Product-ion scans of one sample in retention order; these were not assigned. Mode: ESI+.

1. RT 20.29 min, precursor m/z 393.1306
(149.040,60)  (227.197,56)  (247.134,57)  (265.191,54)  (266.152,125)  (267.048,60)
(268.035,214)  (281.157,61)  (305.157,56)  (333.170,133)  (335.250,51)  (347.092,186)
(349.145,149)  (357.189,135)  (361.246,57)  (374.044,187)  (375.125,1000)  (376.176,98)

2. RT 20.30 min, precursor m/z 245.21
(147.073,79)  (157.153,85)  (168.005,62)  (171.077,78)  (175.089,119)  (177.026,66)
(185.136,536)  (187.084,102)  (189.053,304)  (199.139,221)  (201.211,54)  (203.044,375)
(209.090,160)  (213.049,890)  (217.181,342)  (227.119,1000)  (228.102,149)  (230.114,82)

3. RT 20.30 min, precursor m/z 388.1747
(321.132,63)  (324.057,32)  (324.985,31)  (339.070,330)  (344.079,31)  (352.215,84)
(370.194,267)  (371.037,1000)

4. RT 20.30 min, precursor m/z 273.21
(104.066,89)  (187.108,51)  (200.996,51)  (203.111,44)  (211.098,53)  (213.059,104)
(215.207,55)  (217.010,101)  (226.982,133)  (227.856,67)  (228.973,73)  (230.123,34)
(231.031,144)  (237.150,80)  (241.106,63)  (245.141,121)  (255.144,1000)  (256.139,116)

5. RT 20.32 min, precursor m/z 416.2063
(245.117,162)  (246.216,117)  (285.146,170)  (289.041,144)  (334.197,120)  (339.054,489)
(352.188,130)  (353.031,164)  (357.183,580)  (358.160,140)  (370.108,115)  (370.991,674)
(372.246,197)  (374.264,156)  (388.090,112)  (397.256,638)  (398.169,1000)  (399.202,242)

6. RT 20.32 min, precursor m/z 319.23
(205.107,32)  (235.228,63)  (245.051,36)  (255.143,58)  (259.052,102)  (261.074,33)
(273.068,337)  (275.174,39)  (283.200,285)  (287.186,38)  (301.130,1000)  (302.037,70)

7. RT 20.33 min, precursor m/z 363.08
(160.983,56)  (189.175,76)  (217.036,156)  (218.227,116)  (230.099,172)  (235.111,197)
(236.131,141)  (253.156,53)  (303.158,72)  (305.209,58)  (316.195,90)  (317.076,168)
(318.205,65)  (319.069,65)  (321.183,53)  (326.996,205)  (344.292,351)  (345.099,1000)

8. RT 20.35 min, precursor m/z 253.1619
(121.044,150)  (133.063,129)  (135.080,143)  (147.058,511)  (149.083,230)  (161.051,161)
(163.112,211)  (177.095,128)  (179.026,171)  (181.069,319)  (191.149,145)  (195.064,161)
(197.050,161)  (201.120,311)  (203.144,1000)  (204.172,140)  (219.134,469)  (235.110,964)

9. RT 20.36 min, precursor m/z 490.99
(267.038,62)  (302.984,101)  (362.221,125)  (363.054,337)  (383.117,66)  (385.112,119)
(401.150,64)  (427.111,145)  (428.183,111)  (429.306,67)  (431.170,141)  (445.200,183)
(446.040,161)  (447.435,63)  (454.199,159)  (455.125,363)  (472.245,610)  (473.113,1000)

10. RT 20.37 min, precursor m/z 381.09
(217.078,44)  (235.210,139)  (238.987,79)  (253.112,249)  (278.999,80)  (306.937,67)
(309.046,133)  (317.266,62)  (320.989,45)  (335.086,102)  (345.053,139)  (349.036,34)
(359.838,44)  (362.181,153)  (363.007,1000)

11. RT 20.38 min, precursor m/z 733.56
(393.335,238)  (417.178,182)  (441.948,179)  (471.269,188)  (587.284,226)  (605.226,202)
(615.451,379)  (617.330,225)  (647.750,201)  (671.369,232)  (673.145,372)  (679.353,332)
(687.077,179)  (689.116,183)  (700.125,222)  (715.145,1000)  (724.157,235)  (733.569,462)

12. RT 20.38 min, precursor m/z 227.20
(121.030,36)  (143.173,53)  (155.050,37)  (157.125,42)  (167.130,61)  (181.025,52)
(185.083,69)  (191.101,277)  (195.046,39)  (199.080,92)  (209.094,1000)  (210.186,70)
(212.064,127)

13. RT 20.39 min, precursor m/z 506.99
(339.161,66)  (361.033,108)  (379.045,204)  (380.259,60)  (383.117,65)  (428.185,65)
(433.144,59)  (443.302,71)  (447.389,94)  (448.535,75)  (449.323,70)  (452.275,67)
(461.216,174)  (462.113,87)  (463.188,189)  (471.034,234)  (488.164,440)  (489.137,1000)

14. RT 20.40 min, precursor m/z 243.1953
(189.166,31)  (207.135,166)  (225.099,1000)

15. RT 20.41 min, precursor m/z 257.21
(144.940,40)  (175.020,51)  (197.141,48)  (211.123,74)  (212.205,42)  (214.160,36)
(215.078,102)  (221.133,137)  (225.076,63)  (229.097,69)  (239.054,1000)  (240.104,87)

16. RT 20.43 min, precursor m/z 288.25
(87.936,180)  (106.024,1000)  (227.132,580)  (270.186,401)  (271.080,60)

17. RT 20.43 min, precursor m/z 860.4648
(326.227,154)  (371.268,125)  (419.186,176)  (519.348,219)  (545.160,154)  (569.473,115)
(631.002,155)  (662.252,468)  (693.332,157)  (715.740,156)  (733.272,258)  (743.081,152)
(789.119,218)  (824.184,243)  (832.309,418)  (833.743,176)  (842.251,1000)  (842.872,123)

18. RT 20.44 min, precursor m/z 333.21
(207.088,33)  (217.082,37)  (251.209,68)  (257.026,41)  (259.134,31)  (261.138,45)
(269.109,96)  (271.156,62)  (273.102,56)  (275.047,60)  (287.092,227)  (289.084,32)
(297.212,228)  (315.131,1000)  (315.962,48)

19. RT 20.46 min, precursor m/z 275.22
(189.236,32)  (201.208,34)  (207.195,34)  (215.081,63)  (217.173,40)  (219.187,43)
(225.007,586)  (229.132,104)  (231.033,38)  (232.996,49)  (238.944,136)  (242.853,49)
(247.201,97)  (257.085,1000)  (258.151,45)

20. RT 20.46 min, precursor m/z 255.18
(94.955,86)  (108.957,138)  (135.053,62)  (137.038,80)  (149.079,117)  (151.069,354)
(165.014,73)  (181.077,39)  (184.976,62)  (195.057,38)  (197.195,43)  (199.192,94)
(203.082,69)  (205.121,283)  (209.204,105)  (213.134,48)  (219.132,119)  (237.049,1000)

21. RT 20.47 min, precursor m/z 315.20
(155.115,48)  (172.963,58)  (188.012,48)  (203.084,97)  (213.088,48)  (225.267,56)
(229.137,56)  (233.045,73)  (241.100,62)  (244.855,71)  (255.151,100)  (269.206,303)
(271.146,56)  (272.963,127)  (279.073,156)  (287.296,58)  (297.116,1000)  (298.066,70)

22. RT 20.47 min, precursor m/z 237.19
(125.017,64)  (126.993,43)  (145.007,53)  (161.108,62)  (163.090,48)  (164.960,60)
(167.150,67)  (175.180,59)  (177.005,192)  (178.092,57)  (179.209,98)  (181.006,114)
(191.096,184)  (194.989,136)  (201.207,88)  (209.130,191)  (219.014,1000)  (220.086,47)

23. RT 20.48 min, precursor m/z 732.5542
(235.975,109)  (281.229,145)  (491.261,194)  (557.130,269)  (563.482,116)  (623.327,165)
(636.617,109)  (645.442,378)  (647.130,119)  (650.843,181)  (658.075,155)  (670.367,289)
(687.127,267)  (688.540,169)  (696.126,167)  (697.222,265)  (714.177,1000)  (715.044,129)

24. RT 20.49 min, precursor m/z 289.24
(87.958,191)  (105.892,778)  (106.955,114)  (225.140,54)  (227.182,493)  (228.186,175)
(229.115,36)  (243.033,76)  (253.073,67)  (270.213,99)  (271.054,1000)

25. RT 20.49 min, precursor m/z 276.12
(162.083,41)  (176.057,93)  (186.157,88)  (214.165,59)  (218.235,59)  (225.124,53)
(226.061,263)  (229.225,33)  (230.229,97)  (231.179,101)  (234.054,112)  (240.222,81)
(244.033,92)  (244.752,78)  (248.103,147)  (257.161,98)  (258.143,1000)  (259.097,68)

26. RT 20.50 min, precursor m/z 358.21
(215.044,40)  (232.030,142)  (312.161,1000)  (313.128,58)  (339.210,43)  (340.129,528)
(341.080,56)

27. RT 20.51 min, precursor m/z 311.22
(184.984,30)  (197.177,44)  (225.097,52)  (227.112,40)  (235.144,41)  (237.153,33)
(239.163,42)  (247.038,48)  (253.052,46)  (255.019,34)  (265.243,126)  (267.087,57)
(268.980,57)  (279.128,66)  (283.100,52)  (293.116,1000)  (294.188,37)

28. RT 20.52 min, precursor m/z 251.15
(149.062,54)  (163.022,147)  (177.089,132)  (179.032,163)  (181.044,56)  (182.125,213)
(189.188,57)  (191.026,990)  (195.137,80)  (200.079,327)  (201.124,158)  (205.070,951)
(207.196,71)  (208.966,142)  (223.023,88)  (232.209,89)  (233.136,1000)  (234.090,72)

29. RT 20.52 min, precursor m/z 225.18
(109.046,37)  (111.119,49)  (123.080,61)  (141.106,33)  (147.041,32)  (149.032,45)
(155.042,39)  (165.047,121)  (165.988,36)  (169.165,56)  (179.031,121)  (181.031,174)
(183.014,67)  (183.976,38)  (189.050,369)  (197.107,158)  (207.066,1000)  (208.205,103)

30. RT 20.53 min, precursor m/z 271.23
(147.018,158)  (174.940,61)  (189.135,63)  (193.104,40)  (201.072,60)  (202.967,359)
(207.145,176)  (211.049,81)  (212.200,30)  (214.959,486)  (216.985,96)  (225.102,1000)
(228.951,323)  (235.117,194)  (238.850,58)  (242.988,138)  (253.120,881)  (254.098,69)

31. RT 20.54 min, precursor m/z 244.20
(182.056,30)  (190.243,63)  (199.086,31)  (208.147,246)  (226.039,1000)  (226.966,56)

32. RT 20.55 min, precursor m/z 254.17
(87.956,209)  (102.061,206)  (130.046,185)  (137.136,201)  (147.055,168)  (148.068,485)
(150.047,181)  (161.985,202)  (164.055,216)  (180.043,258)  (182.063,177)  (191.056,222)
(192.046,382)  (195.135,225)  (203.088,259)  (204.151,863)  (236.068,1000)  (237.131,252)

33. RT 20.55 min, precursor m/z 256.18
(95.011,249)  (95.963,120)  (109.026,244)  (116.995,118)  (137.071,193)  (149.001,254)
(150.048,150)  (151.051,823)  (152.068,470)  (166.155,145)  (199.094,158)  (199.958,149)
(205.129,430)  (206.160,784)  (221.199,122)  (237.296,213)  (238.161,1000)  (239.172,195)

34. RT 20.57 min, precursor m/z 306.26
(166.156,47)  (180.124,68)  (219.045,73)  (246.145,94)  (246.955,46)  (260.200,151)
(261.102,59)  (262.244,38)  (264.228,45)  (264.956,64)  (270.107,48)  (273.984,91)
(278.218,55)  (279.042,50)  (285.728,42)  (288.087,1000)  (289.059,737)  (292.168,36)

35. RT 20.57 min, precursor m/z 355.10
(172.986,160)  (174.122,219)  (185.017,65)  (191.136,93)  (192.186,167)  (209.139,157)
(210.099,284)  (213.175,50)  (227.122,76)  (228.170,99)  (295.232,33)  (309.250,38)
(319.026,95)  (323.171,48)  (336.151,129)  (337.049,1000)  (338.009,573)

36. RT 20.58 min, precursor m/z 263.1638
(165.003,55)  (167.015,114)  (174.987,38)  (188.901,35)  (193.063,1000)  (203.195,50)
(207.165,61)  (217.070,99)  (219.120,53)  (221.079,50)  (227.151,33)  (235.077,688)
(245.073,495)  (246.163,52)

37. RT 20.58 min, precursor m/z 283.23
(108.999,32)  (167.023,32)  (197.031,66)  (213.202,36)  (223.119,71)  (237.183,104)
(239.205,33)  (241.073,50)  (247.074,106)  (249.079,68)  (255.218,52)  (265.141,1000)
(266.157,60)  (269.259,40)

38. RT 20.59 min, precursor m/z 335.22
(149.104,31)  (179.100,32)  (220.856,39)  (223.082,134)  (257.120,56)  (271.139,53)
(273.217,49)  (275.271,52)  (280.953,31)  (289.203,126)  (290.138,40)  (291.321,52)
(293.132,56)  (299.121,127)  (305.317,33)  (317.119,1000)  (318.037,59)

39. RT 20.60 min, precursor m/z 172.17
(59.895,48)  (89.079,40)  (90.069,51)  (112.931,34)  (115.992,388)  (126.087,53)
(130.049,1000)  (130.838,45)  (154.134,116)

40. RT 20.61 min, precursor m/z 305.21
(158.993,35)  (175.067,36)  (177.051,74)  (205.130,35)  (217.105,46)  (227.209,60)
(231.111,65)  (235.179,41)  (242.950,37)  (245.204,46)  (251.061,55)  (259.142,129)
(269.054,122)  (273.114,42)  (277.110,105)  (286.285,38)  (287.090,1000)  (288.065,69)

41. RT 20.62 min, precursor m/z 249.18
(137.180,41)  (139.154,57)  (165.054,112)  (174.987,49)  (176.986,68)  (179.085,42)
(186.946,36)  (189.193,90)  (192.896,86)  (203.120,159)  (204.186,39)  (205.105,57)
(212.950,53)  (217.161,99)  (221.075,231)  (231.108,1000)  (232.042,68)  (234.199,35)

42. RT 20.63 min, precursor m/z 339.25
(193.171,37)  (223.192,35)  (241.204,34)  (253.158,31)  (263.072,32)  (265.289,53)
(279.111,43)  (280.042,35)  (283.218,71)  (293.108,90)  (294.054,55)  (295.217,47)
(296.982,35)  (298.082,41)  (303.061,114)  (311.082,67)  (321.059,1000)  (322.159,139)

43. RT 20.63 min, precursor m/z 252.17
(181.043,95)  (182.035,1000)  (183.073,430)  (191.193,48)  (192.081,69)  (195.093,338)
(196.053,382)  (206.024,78)  (234.087,180)  (235.105,36)

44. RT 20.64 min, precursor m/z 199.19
(80.943,120)  (82.087,128)  (82.949,171)  (83.921,86)  (96.952,244)  (97.913,111)
(107.932,109)  (129.140,108)  (135.954,118)  (140.043,99)  (143.108,177)  (153.091,198)
(157.063,284)  (163.088,287)  (164.085,292)  (171.152,197)  (180.970,1000)  (182.065,425)

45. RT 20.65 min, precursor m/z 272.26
(103.995,72)  (147.900,44)  (160.159,43)  (184.086,41)  (196.130,39)  (204.095,94)
(212.005,98)  (213.049,112)  (214.119,55)  (226.182,155)  (228.149,66)  (229.951,192)
(231.033,42)  (236.107,189)  (240.091,188)  (244.161,145)  (254.139,1000)  (255.103,203)

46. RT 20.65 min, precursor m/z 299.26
(120.999,45)  (139.114,34)  (178.987,41)  (207.060,33)  (217.133,260)  (235.210,545)
(239.062,69)  (241.073,41)  (243.053,40)  (253.158,631)  (254.242,56)  (257.143,38)
(262.767,42)  (263.319,94)  (269.121,33)  (271.149,107)  (281.084,1000)  (282.116,61)

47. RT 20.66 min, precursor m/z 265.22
(108.978,119)  (122.969,211)  (124.976,57)  (133.104,73)  (149.023,161)  (151.023,191)
(167.012,137)  (187.118,58)  (189.150,174)  (191.131,68)  (201.208,58)  (205.186,74)
(209.039,69)  (219.130,94)  (223.084,66)  (229.134,271)  (237.088,81)  (247.035,1000)

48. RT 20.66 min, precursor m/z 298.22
(193.799,53)  (218.120,84)  (238.216,80)  (239.116,98)  (240.200,75)  (242.012,78)
(252.156,147)  (253.081,994)  (254.091,110)  (256.046,186)  (257.114,77)  (262.159,140)
(266.311,164)  (270.011,93)  (271.273,71)  (279.012,71)  (280.156,1000)  (281.167,137)

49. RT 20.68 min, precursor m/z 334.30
(178.012,53)  (206.156,73)  (243.789,63)  (246.232,44)  (248.172,38)  (256.089,65)
(257.225,82)  (274.053,198)  (276.137,124)  (288.133,182)  (289.074,77)  (289.902,45)
(290.948,50)  (297.870,46)  (299.194,60)  (306.199,53)  (316.157,1000)  (317.037,216)

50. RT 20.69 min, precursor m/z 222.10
(88.017,140)  (98.067,68)  (116.156,70)  (130.069,173)  (146.989,97)  (148.023,592)
(162.076,90)  (163.050,76)  (164.213,70)  (176.229,92)  (178.207,120)  (178.961,93)
(180.148,106)  (193.130,67)  (194.009,114)  (203.082,96)  (204.058,1000)  (205.038,100)

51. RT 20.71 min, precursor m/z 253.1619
(100.939,264)  (106.936,135)  (120.947,196)  (130.903,106)  (133.089,135)  (135.015,101)
(147.041,235)  (149.083,292)  (163.067,151)  (181.023,123)  (183.036,133)  (191.111,151)
(195.042,79)  (196.028,155)  (197.002,125)  (203.164,1000)  (204.114,136)  (235.129,597)

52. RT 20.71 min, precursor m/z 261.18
(97.960,222)  (114.927,276)  (126.012,282)  (154.068,121)  (161.087,146)  (163.071,153)
(179.138,187)  (185.011,752)  (197.172,376)  (198.115,583)  (201.071,172)  (205.215,155)
(215.060,286)  (219.227,294)  (229.054,111)  (233.091,222)  (243.035,1000)  (244.011,207)

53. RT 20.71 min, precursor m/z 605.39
(353.402,53)  (445.383,58)  (459.034,89)  (469.408,49)  (477.383,91)  (529.282,53)
(543.339,65)  (544.797,66)  (545.398,1000)  (546.420,307)  (559.262,48)  (560.059,93)
(561.186,79)  (567.136,54)  (569.243,136)  (570.042,56)  (587.126,467)  (588.163,83)

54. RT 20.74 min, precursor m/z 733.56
(335.223,57)  (388.322,81)  (477.344,78)  (494.272,64)  (509.241,90)  (529.030,85)
(539.143,96)  (542.472,97)  (586.971,84)  (605.233,147)  (652.269,81)  (688.306,75)
(689.290,155)  (690.554,78)  (696.136,74)  (697.284,326)  (715.162,1000)  (716.007,312)

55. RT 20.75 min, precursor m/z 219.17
(161.120,45)  (173.084,30)  (176.977,39)  (191.024,63)  (201.075,152)  (203.145,1000)

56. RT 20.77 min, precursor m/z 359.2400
(184.996,62)  (215.264,33)  (232.176,51)  (254.880,34)  (285.002,56)  (295.222,91)
(299.075,55)  (303.239,48)  (313.124,124)  (314.217,62)  (315.046,69)  (316.379,38)
(323.220,236)  (324.302,44)  (326.860,49)  (329.209,42)  (340.217,70)  (341.168,1000)

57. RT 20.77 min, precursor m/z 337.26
(102.955,47)  (174.975,74)  (251.155,39)  (273.182,54)  (277.100,71)  (279.161,50)
(283.221,38)  (291.167,121)  (292.067,67)  (301.220,162)  (309.150,33)  (319.148,1000)
(320.042,71)

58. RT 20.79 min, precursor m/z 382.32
(174.949,781)  (190.147,73)  (214.219,76)  (236.078,82)  (250.071,67)  (280.141,86)
(300.035,91)  (302.275,100)  (318.950,505)  (320.382,62)  (322.112,82)  (336.212,193)
(337.142,541)  (338.217,155)  (345.999,163)  (349.994,71)  (364.141,1000)  (365.183,565)

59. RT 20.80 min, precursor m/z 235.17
(120.899,67)  (144.981,48)  (148.813,62)  (150.996,44)  (161.100,72)  (163.072,128)
(164.997,795)  (167.013,683)  (175.150,168)  (177.199,77)  (178.995,531)  (189.082,134)
(191.034,77)  (192.017,77)  (192.999,242)  (199.135,48)  (207.081,593)  (217.070,1000)

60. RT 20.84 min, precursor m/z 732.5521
(332.176,137)  (357.385,128)  (407.180,104)  (466.269,91)  (484.568,94)  (491.238,171)
(496.600,89)  (543.021,85)  (605.397,104)  (652.510,103)  (670.357,256)  (689.619,211)
(696.714,155)  (702.389,119)  (712.599,169)  (714.075,208)  (714.928,1000)  (715.476,202)

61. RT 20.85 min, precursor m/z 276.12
(168.147,58)  (178.923,49)  (202.226,34)  (216.008,140)  (217.237,60)  (218.146,70)
(220.055,67)  (226.177,75)  (230.075,156)  (232.201,100)  (234.081,231)  (234.862,46)
(239.094,36)  (239.881,78)  (244.248,62)  (248.037,165)  (258.066,1000)  (259.036,168)

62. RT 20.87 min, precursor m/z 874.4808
(326.072,381)  (327.282,127)  (386.423,56)  (497.063,60)  (608.358,100)  (658.068,96)
(676.267,359)  (677.315,1000)  (708.241,117)  (729.314,80)  (748.202,256)  (802.391,60)
(804.151,127)  (815.353,104)  (817.681,73)  (857.142,272)  (858.229,89)  (866.011,106)

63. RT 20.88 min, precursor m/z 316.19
(186.060,64)  (215.054,146)  (232.008,1000)  (270.157,214)  (288.192,33)  (298.135,422)
(299.118,75)

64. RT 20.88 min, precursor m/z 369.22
(199.087,41)  (241.249,90)  (242.152,77)  (256.154,35)  (273.063,37)  (284.985,46)
(305.054,89)  (307.156,53)  (309.203,111)  (323.164,142)  (324.144,66)  (325.271,61)
(327.321,41)  (333.108,344)  (337.257,47)  (350.173,74)  (351.125,1000)  (352.076,102)

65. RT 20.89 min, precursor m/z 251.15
(159.114,47)  (163.081,151)  (177.005,148)  (179.014,159)  (180.997,51)  (182.205,72)
(189.126,51)  (191.031,759)  (193.153,47)  (195.004,543)  (200.080,278)  (201.209,92)
(205.077,785)  (209.131,111)  (215.131,115)  (223.079,49)  (233.082,1000)  (234.108,67)

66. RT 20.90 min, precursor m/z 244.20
(190.167,33)  (208.046,159)  (216.017,36)  (226.009,1000)

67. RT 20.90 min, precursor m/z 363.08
(155.089,68)  (189.217,66)  (215.177,66)  (217.240,62)  (218.007,182)  (230.105,311)
(235.207,259)  (236.167,333)  (252.961,73)  (299.256,54)  (305.203,108)  (317.018,127)
(319.186,73)  (327.169,207)  (335.234,54)  (344.153,298)  (345.091,1000)  (345.937,69)

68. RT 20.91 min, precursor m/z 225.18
(95.023,31)  (96.970,33)  (108.974,59)  (112.971,87)  (123.119,64)  (141.073,37)
(147.072,37)  (165.033,62)  (169.045,44)  (179.042,215)  (181.049,51)  (183.098,60)
(189.103,316)  (197.116,55)  (207.054,1000)  (208.180,39)

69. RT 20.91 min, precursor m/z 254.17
(87.952,223)  (100.956,329)  (101.902,328)  (130.140,211)  (135.021,132)  (147.173,141)
(148.035,628)  (148.996,144)  (162.008,380)  (164.120,197)  (180.056,156)  (181.117,139)
(203.136,445)  (204.150,972)  (205.084,310)  (208.242,147)  (235.130,129)  (236.038,1000)

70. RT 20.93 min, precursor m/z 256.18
(95.019,135)  (109.012,88)  (117.077,199)  (123.066,94)  (135.138,129)  (136.117,104)
(149.006,169)  (150.000,118)  (151.020,215)  (152.067,246)  (164.199,98)  (168.041,83)
(185.076,94)  (205.185,554)  (206.101,1000)  (221.237,87)  (238.188,280)  (239.109,83)

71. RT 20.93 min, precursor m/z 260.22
(156.144,142)  (157.060,34)  (167.873,45)  (173.077,43)  (174.996,38)  (197.095,36)
(202.212,35)  (214.075,76)  (216.103,52)  (218.132,227)  (232.162,141)  (233.077,39)
(242.112,657)  (243.011,1000)  (245.239,59)  (246.020,32)

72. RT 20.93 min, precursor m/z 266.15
(134.883,241)  (135.886,190)  (148.955,604)  (150.006,586)  (166.927,129)  (168.022,106)
(191.063,105)  (192.150,366)  (206.125,146)  (208.056,76)  (209.141,209)  (210.006,807)
(220.059,250)  (222.124,102)  (224.179,114)  (238.235,221)  (248.109,1000)  (249.203,126)

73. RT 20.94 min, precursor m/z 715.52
(232.974,195)  (265.070,114)  (463.250,184)  (519.400,108)  (522.611,228)  (583.140,354)
(587.473,105)  (588.696,263)  (622.721,116)  (633.451,146)  (655.486,182)  (661.344,111)
(674.132,121)  (679.059,225)  (680.721,181)  (685.199,196)  (697.170,1000)  (699.312,183)

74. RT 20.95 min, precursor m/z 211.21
(80.909,59)  (82.939,60)  (95.057,86)  (97.039,130)  (108.977,130)  (111.006,69)
(123.039,119)  (137.159,130)  (151.089,84)  (155.060,57)  (165.151,63)  (169.011,188)
(175.079,66)  (181.074,39)  (183.016,130)  (193.094,1000)  (193.964,42)  (196.167,65)

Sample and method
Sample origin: Spheciospongia vesparium
Acquired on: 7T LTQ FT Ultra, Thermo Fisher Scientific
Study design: Dissolved organic matter in reef seawater was profiled to test how sponge metabolism changes its composition. Seawater entering (inhalant) and exiting (exhalent) two Caribbean sponge species was compared with off reef seawater.
Method: reverse phase LC, positive ESI, FT-ICR
Setting: near-shore hard bottom reef
Material: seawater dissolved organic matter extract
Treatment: exhalent seawater
Project: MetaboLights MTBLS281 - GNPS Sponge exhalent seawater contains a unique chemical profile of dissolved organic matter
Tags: Coral reef sea water
